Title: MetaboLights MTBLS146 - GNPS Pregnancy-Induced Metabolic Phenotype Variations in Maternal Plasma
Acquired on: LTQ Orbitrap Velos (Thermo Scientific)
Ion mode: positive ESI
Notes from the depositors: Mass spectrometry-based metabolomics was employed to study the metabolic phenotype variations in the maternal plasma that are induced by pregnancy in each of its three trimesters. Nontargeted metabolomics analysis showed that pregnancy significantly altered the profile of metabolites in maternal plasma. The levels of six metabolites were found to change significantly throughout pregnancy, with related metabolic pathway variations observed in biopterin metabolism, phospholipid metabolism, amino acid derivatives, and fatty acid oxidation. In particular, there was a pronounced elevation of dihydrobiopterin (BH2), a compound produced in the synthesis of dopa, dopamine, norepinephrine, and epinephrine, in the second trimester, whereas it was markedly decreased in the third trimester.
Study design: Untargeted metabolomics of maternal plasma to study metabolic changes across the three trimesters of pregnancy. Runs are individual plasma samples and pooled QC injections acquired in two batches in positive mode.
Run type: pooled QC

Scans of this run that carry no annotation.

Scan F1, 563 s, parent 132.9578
87.082 159
88.053 64
89.032 999
90.115 44
97.126 20
101.013 736
105.091 159
115.033 50

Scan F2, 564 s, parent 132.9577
88.056 68
88.982 999
90.039 50
91.127 29
101.065 732
105.099 190
115.049 57
119.095 21

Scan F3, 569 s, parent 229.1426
101.134 30
111.098 74
129.104 328
141.177 57
147.087 450
181.114 127
183.051 21
185.134 30
187.123 23
193.127 112
197.025 74
199.023 23
201.084 27
211.150 999

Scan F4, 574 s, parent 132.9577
87.074 53
88.041 999
88.931 279
90.042 33
101.033 223
105.089 57

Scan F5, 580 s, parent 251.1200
191.011 49
205.033 55
207.046 62
209.064 42
219.045 145
223.058 999
233.198 103

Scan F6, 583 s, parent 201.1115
101.106 36
111.102 273
129.070 892
147.063 62
155.038 42
157.067 26
159.108 24
169.099 121
170.965 34
173.103 44
183.095 999
184.118 63
185.101 59

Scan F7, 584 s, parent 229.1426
83.091 46
111.151 65
129.102 353
141.058 40
147.052 417
181.090 23
183.064 31
185.116 28
193.112 100
197.092 66
199.033 23
201.176 34
211.140 999

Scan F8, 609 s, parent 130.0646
57.040 22
74.040 406
84.087 999
85.056 97
86.976 361
88.061 221
95.093 29
99.099 97
100.072 22
101.065 51
102.138 443
103.081 93
112.037 162
113.057 254

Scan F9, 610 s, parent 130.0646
74.090 530
84.063 999
85.042 130
86.069 95
86.932 298
88.048 136
98.077 113
99.049 104
100.059 27
100.989 44
102.129 340
103.082 117
112.060 230
113.052 214

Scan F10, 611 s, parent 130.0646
74.082 480
84.083 999
85.086 111
87.001 309
100.108 27
101.060 38
102.141 411
103.138 85
112.119 253
113.132 111

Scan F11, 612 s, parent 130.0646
84.118 999
85.031 98
87.031 330
88.097 136
99.058 118
102.134 362
113.130 145

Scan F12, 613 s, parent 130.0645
74.108 833
86.113 217
87.051 999
97.063 39
98.109 307
99.097 190
101.072 147
107.013 24
112.133 590

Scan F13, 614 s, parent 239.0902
179.087 999
193.090 550
221.088 792

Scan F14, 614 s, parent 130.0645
74.057 324
84.076 999
85.063 77
86.044 120
87.000 385
88.114 151
98.079 97
99.078 74
101.135 54
112.068 239
113.072 144

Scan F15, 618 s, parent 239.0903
179.072 999
193.080 578
221.080 797

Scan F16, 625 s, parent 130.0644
84.091 999
86.109 152
87.106 320
99.079 116
102.136 293
112.146 168
113.154 155

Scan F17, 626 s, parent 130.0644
84.113 999
85.095 28
86.037 125
87.115 377
95.017 45
99.135 59
101.072 49
103.105 41
112.123 137

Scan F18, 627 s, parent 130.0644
60.090 37
84.120 999
85.084 69
86.078 208
87.103 161
99.088 107
102.088 413
103.032 101
112.093 166

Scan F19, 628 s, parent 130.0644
74.096 170
84.117 999
85.026 88
86.085 66
86.957 298
88.105 134
91.126 33
98.129 177
99.078 51
112.115 202
114.944 34
121.080 40

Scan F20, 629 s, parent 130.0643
53.032 35
70.095 255
70.906 42
72.087 86
85.096 466
86.120 321
87.012 999
88.085 594
91.064 109
98.130 593
100.978 48
102.141 771
103.114 92
110.125 86

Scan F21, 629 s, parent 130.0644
73.102 23
84.061 999
85.054 82
86.019 126
87.085 263
88.126 439
98.133 133
101.106 73
102.115 563
110.998 24
112.121 366
115.148 36

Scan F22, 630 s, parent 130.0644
74.103 227
85.073 222
86.026 255
86.987 625
96.122 33
98.110 375
99.101 101
99.983 50
102.093 999
112.062 396

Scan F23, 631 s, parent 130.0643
57.068 23
84.094 999
85.020 74
86.042 159
87.069 420
88.047 145
98.097 187
99.044 90
103.076 26
112.064 193
123.085 33

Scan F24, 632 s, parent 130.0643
54.023 28
57.083 87
85.092 136
86.998 702
88.063 533
89.105 40
98.122 291
100.094 85
100.996 49
102.079 999
103.028 60
112.123 344
113.123 351
127.098 43

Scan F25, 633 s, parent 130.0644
74.109 189
84.089 999
87.095 291
102.102 387
103.118 45
112.126 95
115.123 24

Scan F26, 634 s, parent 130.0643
85.111 375
86.015 468
87.087 999
91.053 64
98.033 405
99.046 174
101.117 28
103.029 70
115.892 25
120.127 94

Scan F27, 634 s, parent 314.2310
135.144 114
144.130 27
153.156 195
171.200 25
255.228 999

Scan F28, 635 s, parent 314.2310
135.163 126
144.140 24
153.158 184
171.148 26
255.239 999

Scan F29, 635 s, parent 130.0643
58.034 22
84.097 999
85.054 53
87.071 311
98.107 94
99.117 65
112.124 247
114.986 21
117.094 23

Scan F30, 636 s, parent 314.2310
135.125 109
153.138 198
171.122 26
255.189 999

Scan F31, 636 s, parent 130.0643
58.044 38
84.034 999
85.083 59
88.112 192
91.060 58
97.108 22
99.115 86
100.101 24
102.131 607
103.075 36
112.129 154
113.093 176

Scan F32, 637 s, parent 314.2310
135.166 105
144.177 25
153.172 193
171.149 22
255.252 999

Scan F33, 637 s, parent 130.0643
56.029 55
56.919 49
70.055 120
72.107 87
74.066 342
85.089 220
86.999 999
91.129 134
97.086 94
98.134 220
99.062 177
100.096 48
103.099 33
112.131 494

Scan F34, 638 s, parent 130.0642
84.077 999
84.972 137
86.114 105
87.074 331
99.113 71
100.104 32
103.064 42
113.138 192

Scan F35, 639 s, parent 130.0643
85.091 325
86.106 300
86.972 999
99.089 230
99.992 41
101.073 159
103.122 161
107.085 33
108.066 89
116.136 65

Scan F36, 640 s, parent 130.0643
60.079 32
72.037 54
86.109 473
87.038 999
97.094 124
99.075 240
101.129 105
112.125 459
113.155 391

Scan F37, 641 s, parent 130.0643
84.114 999
85.120 132
87.061 396
94.981 36
98.134 98
100.093 52
101.090 73
112.117 128

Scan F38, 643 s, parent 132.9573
87.086 68
88.062 81
88.952 988
89.970 37
93.065 44
101.052 823
105.085 999
115.017 26

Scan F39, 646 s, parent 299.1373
212.141 64
226.199 105
238.215 76
239.195 174
240.195 193
254.231 161
255.220 147
256.238 66
257.214 153
271.218 999
272.190 78
281.240 107
282.186 173
284.199 262

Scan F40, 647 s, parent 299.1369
212.147 71
225.146 71
226.144 136
238.165 70
239.181 172
240.193 215
254.199 165
255.218 150
257.190 172
271.179 999
272.176 110
281.226 96
282.187 161
284.183 267

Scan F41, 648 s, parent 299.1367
212.199 77
226.192 144
238.198 77
239.178 177
240.210 221
254.228 149
255.230 180
256.218 75
257.209 183
271.235 999
272.202 128
281.236 110
282.215 152
284.212 262

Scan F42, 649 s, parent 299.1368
212.135 82
226.156 137
238.207 69
239.152 188
240.174 240
254.175 168
255.190 179
256.192 87
257.164 183
271.201 999
272.198 127
281.189 121
282.172 183
284.164 262

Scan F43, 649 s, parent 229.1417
129.103 365
141.108 32
147.081 418
169.137 35
183.157 74
187.196 51
193.138 104
194.122 44
197.089 102
201.241 49
202.200 37
211.157 999
212.138 58
215.171 39

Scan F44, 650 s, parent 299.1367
212.149 75
225.149 74
226.133 143
239.180 177
240.196 216
254.200 154
255.220 173
256.174 66
257.166 181
271.197 999
272.223 110
281.244 99
282.199 158
284.183 259

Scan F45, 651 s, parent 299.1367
212.159 74
225.162 75
226.158 136
238.182 72
239.179 187
240.185 236
254.198 149
255.239 167
257.186 179
271.254 999
272.230 123
281.227 132
282.215 185
284.197 303

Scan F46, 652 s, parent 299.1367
225.120 82
226.121 123
238.152 82
239.150 197
240.146 232
254.187 151
255.192 180
256.164 70
257.194 176
271.210 999
272.197 120
281.220 110
282.177 153
284.148 273

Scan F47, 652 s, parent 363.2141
121.129 114
241.220 76
249.229 79
251.240 73
267.282 290
269.275 131
279.288 85
281.263 156
291.296 201
297.280 226
309.289 585
315.343 74
327.298 999
345.313 568

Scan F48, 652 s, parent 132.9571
87.123 102
88.972 871
89.999 21
91.113 57
93.103 26
101.042 602
105.071 999

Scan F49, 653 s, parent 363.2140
121.105 106
223.175 59
241.187 72
249.203 77
251.216 69
267.212 283
269.254 138
281.225 150
291.260 192
297.263 210
309.270 592
315.246 85
327.286 999
345.314 534

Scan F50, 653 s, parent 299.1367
212.185 71
225.127 68
226.163 110
238.198 71
239.184 190
240.213 227
254.212 156
255.228 177
257.234 180
271.212 999
272.213 108
281.269 133
282.212 150
284.207 264

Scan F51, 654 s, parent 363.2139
121.096 117
241.203 76
249.224 90
251.228 77
267.269 290
269.282 145
279.287 78
281.286 165
291.253 206
297.271 223
309.278 614
315.298 86
327.306 999
345.329 603

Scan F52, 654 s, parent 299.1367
212.149 66
225.151 75
226.182 102
239.146 187
240.158 223
254.155 164
255.203 167
256.211 83
257.207 184
271.226 999
272.188 129
281.226 122
282.208 175
284.204 261

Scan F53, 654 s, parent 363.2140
121.098 118
241.261 77
249.236 86
251.211 69
267.263 300
269.248 166
279.240 78
281.247 164
291.269 167
297.305 203
309.304 616
315.306 70
327.292 999
345.249 596

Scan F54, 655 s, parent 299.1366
225.155 80
226.143 123
238.157 76
239.219 192
240.201 223
254.194 153
255.243 164
256.197 81
257.214 185
271.247 999
272.217 121
281.274 126
282.205 160
284.206 260

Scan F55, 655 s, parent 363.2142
121.092 103
241.232 79
249.223 75
251.236 80
267.277 298
269.300 145
279.287 77
281.267 149
291.297 177
297.295 203
309.314 583
315.306 77
327.291 999
345.311 538

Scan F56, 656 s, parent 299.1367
212.163 74
226.171 125
238.247 79
239.172 171
240.175 215
254.212 151
255.223 160
256.198 72
257.213 174
271.225 999
272.233 115
281.276 123
282.191 164
284.210 267

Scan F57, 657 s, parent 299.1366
198.122 66
212.136 72
226.134 120
239.185 161
240.179 211
254.182 185
255.207 150
256.185 79
257.180 149
271.194 999
272.206 110
281.277 158
282.212 146
284.197 282

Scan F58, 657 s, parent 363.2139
241.207 68
249.212 94
251.269 80
267.280 278
269.289 160
279.240 79
281.262 165
291.280 194
297.288 241
299.320 69
309.307 648
315.301 75
327.328 999
345.338 631

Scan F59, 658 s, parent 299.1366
212.146 74
226.127 131
238.174 72
239.174 203
240.173 220
254.175 163
255.222 169
256.182 71
257.198 166
271.224 999
272.216 120
281.232 134
282.190 188
284.167 261

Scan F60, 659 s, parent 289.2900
88.121 285
89.120 34
106.140 999
